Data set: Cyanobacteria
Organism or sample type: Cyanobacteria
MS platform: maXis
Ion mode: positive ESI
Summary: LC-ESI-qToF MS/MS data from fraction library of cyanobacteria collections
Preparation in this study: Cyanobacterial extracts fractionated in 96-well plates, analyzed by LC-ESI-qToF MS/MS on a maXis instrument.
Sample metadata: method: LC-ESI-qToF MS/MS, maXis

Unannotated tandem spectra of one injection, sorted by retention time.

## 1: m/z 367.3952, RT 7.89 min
Tall, above 30% of base peak: 97.007 151.037 153.090 172.113 188.917 193.199 256.042 287.197 301.137 324.345 324.692 325.211 338.662 365.189

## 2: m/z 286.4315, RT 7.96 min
Tall, above 30% of base peak: 132.058 147.113 156.091 161.199 186.088 196.122 200.088 212.218 241.150 246.272 268.299 273.169 284.287
Medium, 10-30%: 237.870

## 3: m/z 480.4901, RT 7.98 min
Tall, above 30% of base peak: 186.124 285.292 309.213 344.207 346.922 356.806 358.970 420.219 426.256 432.962 439.314 448.256 450.262 477.758

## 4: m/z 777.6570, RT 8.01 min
Tall, above 30% of base peak: 281.103 309.124 364.127 367.133 469.140 481.199 557.221 634.274 639.267 739.331 774.312 774.813 775.523 775.818

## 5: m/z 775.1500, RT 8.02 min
Tall, above 30% of base peak: 278.089 281.104 309.131 362.318 367.134 378.145 416.144 539.208 557.222 568.245 625.237 711.293 771.493 772.511

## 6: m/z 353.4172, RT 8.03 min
Tall, above 30% of base peak: 123.112 129.066 137.132 163.143 285.208 293.177 310.242 317.283 328.223 331.302 335.300 338.342 351.225 351.253

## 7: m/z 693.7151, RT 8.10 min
Tall, above 30% of base peak: 142.055 161.097 219.098 239.233 326.221 351.170 381.348 437.176 460.416 497.313 498.314 507.387 611.379 691.464

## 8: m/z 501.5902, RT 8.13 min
Tall, above 30% of base peak: 114.967 219.052 226.951 322.819 324.183 353.224 419.209 422.336 448.184 481.252 484.794 498.378 498.729 499.511

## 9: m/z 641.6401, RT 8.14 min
Tall, above 30% of base peak: 115.080 138.091 179.108 197.096 319.113 321.273 339.295 342.322 421.216 437.881 450.329 593.449 639.275 639.410

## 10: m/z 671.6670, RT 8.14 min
Tall, above 30% of base peak: 134.085 168.108 257.249 313.268 374.304 427.197 491.371 492.373 509.390 519.337 537.278 538.273 669.420 669.482

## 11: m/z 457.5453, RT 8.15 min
Tall, above 30% of base peak: 109.099 139.150 163.059 167.090 173.158 194.112 285.244 333.173 339.325 421.751 445.328 447.270 450.284 455.289

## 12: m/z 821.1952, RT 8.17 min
Tall, above 30% of base peak: 309.130 387.150 454.171 557.230 567.240 653.272 682.282 720.285 816.345 817.330 817.834 818.351 818.844 819.485
